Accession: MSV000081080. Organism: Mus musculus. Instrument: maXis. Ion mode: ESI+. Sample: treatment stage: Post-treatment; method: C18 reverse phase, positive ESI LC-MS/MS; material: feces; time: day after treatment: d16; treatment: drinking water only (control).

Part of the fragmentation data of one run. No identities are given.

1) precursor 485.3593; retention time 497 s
485.358 : 100
483.378 : 6
187.042 : 5
174.044 : 4
453.220 : 4
99.080 : 4
311.256 : 4
87.047 : 4
419.348 : 4
109.064 : 3

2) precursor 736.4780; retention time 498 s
736.476 : 100
117.092 : 6
99.079 : 5
175.133 : 4
347.172 : 4
695.417 : 4
521.291 : 3
87.044 : 3
707.476 : 3
253.123 : 3

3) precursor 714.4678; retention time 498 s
714.461 : 100
175.133 : 6
685.451 : 4
117.092 : 4
651.385 : 4
157.121 : 3
233.175 : 3
710.436 : 3
685.959 : 3
108.085 : 3

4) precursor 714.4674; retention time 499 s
714.463 : 100
117.092 : 6
593.353 : 5
685.461 : 4
108.085 : 4
361.183 : 4
99.079 : 4
175.133 : 3
115.074 : 3
205.107 : 3

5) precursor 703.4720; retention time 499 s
103.039 : 100
419.229 : 81
175.132 : 78
593.351 : 72
117.090 : 71
535.313 : 62
205.106 : 59
361.184 : 59
651.394 : 56
147.065 : 53

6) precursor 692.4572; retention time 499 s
692.451 : 100
117.093 : 6
108.087 : 5
233.175 : 4
103.039 : 4
433.239 : 4
663.945 : 4
663.448 : 4
175.134 : 3
375.199 : 2

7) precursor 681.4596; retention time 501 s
433.241 : 100
117.090 : 94
103.039 : 88
665.414 : 76
115.074 : 61
233.173 : 55
549.321 : 50
550.325 : 48
607.366 : 48
491.285 : 47

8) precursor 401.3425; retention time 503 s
137.060 : 100
177.092 : 31
163.077 : 18
109.068 : 12
138.063 : 12
151.078 : 11
191.106 : 9
164.079 : 7
136.970 : 7
274.159 : 7

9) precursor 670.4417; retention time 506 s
670.442 : 100
641.953 : 9
641.442 : 6
389.252 : 5
108.085 : 4
389.211 : 4
447.258 : 4
667.407 : 3
115.079 : 3
234.187 : 3

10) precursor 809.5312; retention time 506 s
809.529 : 100
117.091 : 19
175.133 : 9
233.176 : 9
377.178 : 7
115.075 : 6
781.038 : 4
389.251 : 4
108.088 : 4
435.225 : 4

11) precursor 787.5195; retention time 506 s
787.515 : 100
233.177 : 8
108.086 : 8
117.093 : 7
175.134 : 6
157.122 : 6
186.128 : 5
115.078 : 5
565.316 : 5
389.255 : 4

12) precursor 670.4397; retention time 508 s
670.440 : 100
641.435 : 13
117.093 : 10
621.393 : 8
175.135 : 8
641.948 : 8
642.428 : 6
593.389 : 6
331.176 : 6
115.075 : 6

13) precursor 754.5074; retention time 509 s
637.385 : 100
117.092 : 72
233.174 : 64
579.338 : 63
695.421 : 62
405.215 : 59
175.136 : 47
99.080 : 45
103.040 : 45
463.252 : 45

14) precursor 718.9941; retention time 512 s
117.092 : 100
175.133 : 62
692.468 : 54
389.245 : 52
375.203 : 51
505.336 : 51
313.197 : 47
563.379 : 43
233.177 : 40
693.464 : 39

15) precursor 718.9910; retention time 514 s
715.476 : 100
175.133 : 85
117.091 : 84
186.124 : 73
549.318 : 60
715.975 : 58
157.123 : 57
692.454 : 55
665.408 : 54
188.104 : 51

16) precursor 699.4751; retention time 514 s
175.131 : 100
639.409 : 73
117.090 : 70
447.287 : 65
118.094 : 58
115.075 : 55
313.206 : 55
621.380 : 53
670.458 : 50
639.752 : 49

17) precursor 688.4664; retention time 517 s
563.340 : 100
117.092 : 98
389.216 : 82
117.054 : 77
505.295 : 74
175.098 : 68
447.260 : 66
679.430 : 65
621.380 : 61
680.418 : 56

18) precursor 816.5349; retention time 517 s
816.531 : 100
108.086 : 10
117.091 : 8
175.133 : 6
389.247 : 6
157.123 : 6
739.439 : 6
115.075 : 5
235.119 : 5
447.288 : 4

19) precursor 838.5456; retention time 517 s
838.543 : 100
175.133 : 14
117.091 : 14
233.175 : 7
186.121 : 7
157.104 : 7
389.249 : 6
505.329 : 6
99.079 : 5
313.203 : 5

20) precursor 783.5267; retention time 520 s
103.038 : 100
521.291 : 88
780.493 : 81
117.090 : 79
463.253 : 68
99.080 : 65
753.459 : 64
115.076 : 57
175.135 : 56
505.325 : 54

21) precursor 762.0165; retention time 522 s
419.221 : 100
117.091 : 93
593.352 : 91
103.038 : 86
191.133 : 83
361.188 : 83
477.268 : 74
99.082 : 71
157.124 : 68
535.312 : 68

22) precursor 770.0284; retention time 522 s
766.533 : 100
233.175 : 92
767.022 : 85
535.305 : 75
108.084 : 70
709.438 : 70
186.127 : 61
389.250 : 56
115.075 : 56
117.091 : 54

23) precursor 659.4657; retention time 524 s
389.254 : 100
447.296 : 82
117.091 : 72
505.337 : 47
621.416 : 44
313.197 : 42
331.208 : 40
175.133 : 37
563.377 : 27
371.232 : 23

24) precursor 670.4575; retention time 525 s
670.457 : 100
117.091 : 7
505.339 : 6
175.132 : 4
668.760 : 4
447.301 : 4
445.278 : 3
668.397 : 3
389.252 : 3
233.176 : 2

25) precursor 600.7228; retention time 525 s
600.719 : 100
117.092 : 31
157.125 : 23
389.253 : 23
363.165 : 21
505.337 : 20
448.298 : 19
133.086 : 19
313.198 : 19
255.162 : 19

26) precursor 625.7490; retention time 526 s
623.034 : 100
622.032 : 33
624.039 : 21
625.742 : 17
540.006 : 13
541.010 : 9
559.020 : 9
393.967 : 7
389.253 : 6
478.995 : 6

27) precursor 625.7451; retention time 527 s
623.035 : 100
622.032 : 46
624.036 : 23
625.744 : 14
540.005 : 14
541.012 : 13
559.022 : 6
117.091 : 5
476.994 : 5
393.980 : 5

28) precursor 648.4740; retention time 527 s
115.075 : 100
117.090 : 94
133.085 : 77
642.362 : 52
151.084 : 51
645.422 : 50
157.124 : 43
175.133 : 42
373.216 : 42
505.328 : 42

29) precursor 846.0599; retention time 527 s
846.055 : 100
233.178 : 7
117.092 : 6
195.151 : 6
108.085 : 5
133.091 : 5
797.492 : 5
313.194 : 5
175.134 : 5
505.343 : 5

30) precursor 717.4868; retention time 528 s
117.054 : 100
389.215 : 98
117.090 : 97
505.338 : 90
175.137 : 87
505.296 : 84
621.381 : 82
447.254 : 81
233.175 : 79
108.084 : 76

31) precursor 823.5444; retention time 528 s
823.539 : 100
117.091 : 7
157.124 : 7
175.133 : 6
447.293 : 6
108.085 : 5
389.255 : 5
695.418 : 5
103.039 : 4
811.504 : 4

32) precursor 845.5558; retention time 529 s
845.552 : 100
175.133 : 8
117.091 : 7
157.124 : 7
389.248 : 7
233.172 : 7
391.190 : 6
99.080 : 6
565.321 : 5
118.092 : 4

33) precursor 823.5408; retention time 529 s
823.541 : 100
99.077 : 7
117.093 : 5
175.133 : 5
157.124 : 5
108.085 : 5
794.530 : 5
233.176 : 4
186.124 : 4
157.101 : 4

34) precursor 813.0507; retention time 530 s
637.380 : 100
579.334 : 92
115.076 : 90
175.133 : 88
117.091 : 76
810.535 : 73
753.461 : 63
99.077 : 60
811.510 : 55
103.039 : 55

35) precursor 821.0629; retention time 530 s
117.092 : 100
115.075 : 79
817.558 : 79
447.293 : 78
817.044 : 72
233.176 : 72
157.101 : 63
175.137 : 61
818.540 : 58
389.252 : 56

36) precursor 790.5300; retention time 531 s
117.090 : 100
787.511 : 96
651.385 : 77
233.175 : 74
593.353 : 73
419.220 : 73
103.039 : 55
175.131 : 46
477.265 : 46
767.469 : 46

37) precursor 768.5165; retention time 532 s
766.821 : 100
723.448 : 96
766.510 : 91
117.088 : 84
765.508 : 79
103.038 : 73
433.237 : 58
549.318 : 58
375.199 : 55
491.281 : 55

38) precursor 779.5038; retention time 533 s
779.503 : 100
117.089 : 6
175.132 : 5
157.123 : 3
375.193 : 3
433.231 : 3
115.073 : 3
389.246 : 3
108.083 : 3
103.038 : 3

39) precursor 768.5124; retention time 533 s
117.089 : 100
103.037 : 81
375.194 : 73
665.401 : 61
766.815 : 56
549.322 : 52
175.132 : 52
607.355 : 46
723.443 : 44
433.236 : 43

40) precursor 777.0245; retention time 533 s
389.248 : 100
117.090 : 84
215.143 : 76
103.037 : 59
447.289 : 51
317.153 : 51
665.400 : 45
723.448 : 44
433.234 : 43
161.079 : 42

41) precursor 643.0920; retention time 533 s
133.085 : 100
117.089 : 98
331.202 : 66
620.051 : 57
175.131 : 56
641.416 : 43
625.332 : 42
607.390 : 42
151.066 : 42
550.348 : 41

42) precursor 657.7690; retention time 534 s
447.284 : 100
455.762 : 85
539.294 : 77
117.090 : 74
521.282 : 74
389.249 : 68
621.411 : 66
622.412 : 63
313.196 : 61
426.749 : 61

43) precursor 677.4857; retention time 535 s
674.769 : 100
117.089 : 99
175.131 : 92
674.092 : 85
233.173 : 80
674.440 : 67
115.074 : 64
108.084 : 58
87.043 : 49
157.121 : 45

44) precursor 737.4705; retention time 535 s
737.469 : 100
108.084 : 15
117.089 : 15
565.346 : 14
157.120 : 12
735.475 : 11
166.084 : 11
99.080 : 11
549.345 : 11
699.470 : 11

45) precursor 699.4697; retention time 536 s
699.470 : 100
447.288 : 5
505.329 : 4
117.089 : 4
175.130 : 4
389.248 : 4
621.406 : 3
133.086 : 3
564.376 : 3
115.075 : 2

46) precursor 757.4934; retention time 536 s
757.491 : 100
505.292 : 5
117.090 : 5
728.497 : 4
233.172 : 4
99.078 : 4
175.135 : 4
389.212 : 3
622.380 : 3
87.043 : 3

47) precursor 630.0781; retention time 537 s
630.070 : 100
175.130 : 50
117.091 : 33
133.089 : 29
115.075 : 28
177.110 : 28
627.482 : 26
447.247 : 24
628.374 : 24
99.080 : 23

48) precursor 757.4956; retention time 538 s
757.492 : 100
117.091 : 13
175.129 : 12
115.074 : 6
313.194 : 6
103.040 : 6
291.211 : 5
157.120 : 5
233.171 : 5
447.291 : 4

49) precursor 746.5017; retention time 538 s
117.090 : 100
115.076 : 86
621.378 : 76
447.287 : 67
679.421 : 64
505.297 : 63
175.133 : 54
108.084 : 52
447.250 : 52
563.337 : 49

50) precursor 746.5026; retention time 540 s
117.089 : 100
117.052 : 98
186.105 : 84
737.455 : 84
133.084 : 82
563.345 : 78
175.133 : 77
87.042 : 72
115.072 : 69
505.298 : 68

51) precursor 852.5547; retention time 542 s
852.553 : 100
117.091 : 11
175.131 : 10
108.085 : 10
447.286 : 8
157.107 : 8
115.076 : 7
165.084 : 6
389.246 : 6
467.802 : 6

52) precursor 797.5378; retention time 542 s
117.091 : 100
795.032 : 87
607.364 : 74
723.450 : 71
175.133 : 65
103.038 : 65
491.284 : 61
794.535 : 60
795.525 : 60
433.239 : 55

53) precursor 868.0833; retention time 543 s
868.083 : 100
866.553 : 30
175.132 : 14
117.090 : 13
783.503 : 10
215.143 : 8
87.042 : 6
727.476 : 6
273.206 : 6
157.123 : 5

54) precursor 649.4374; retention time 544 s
505.332 : 100
87.043 : 99
117.089 : 98
447.290 : 98
621.409 : 95
99.081 : 84
115.076 : 83
563.375 : 75
447.260 : 74
233.180 : 68

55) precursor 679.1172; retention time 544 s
679.110 : 100
117.091 : 24
481.253 : 17
175.133 : 17
346.199 : 15
331.205 : 15
419.258 : 15
188.102 : 13
133.089 : 13
611.371 : 13

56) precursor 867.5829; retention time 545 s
867.580 : 100
117.091 : 9
505.334 : 7
864.231 : 7
108.085 : 7
233.175 : 6
175.135 : 6
864.884 : 6
133.086 : 6
725.468 : 5

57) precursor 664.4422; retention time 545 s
664.434 : 100
389.247 : 22
505.329 : 20
115.075 : 20
108.084 : 19
157.123 : 18
175.135 : 17
117.091 : 16
621.415 : 16
447.288 : 15

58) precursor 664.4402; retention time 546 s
664.432 : 100
117.089 : 19
133.085 : 15
481.258 : 15
621.413 : 13
505.333 : 12
447.287 : 12
563.382 : 11
389.249 : 11
331.212 : 10

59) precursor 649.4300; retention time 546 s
649.421 : 100
117.092 : 19
115.075 : 14
621.418 : 14
108.088 : 14
505.335 : 13
389.245 : 12
177.113 : 12
373.241 : 12
393.210 : 11

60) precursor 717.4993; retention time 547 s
447.289 : 100
505.329 : 86
563.371 : 51
621.414 : 51
389.249 : 46
313.196 : 41
679.449 : 40
117.090 : 38
331.205 : 35
175.131 : 34
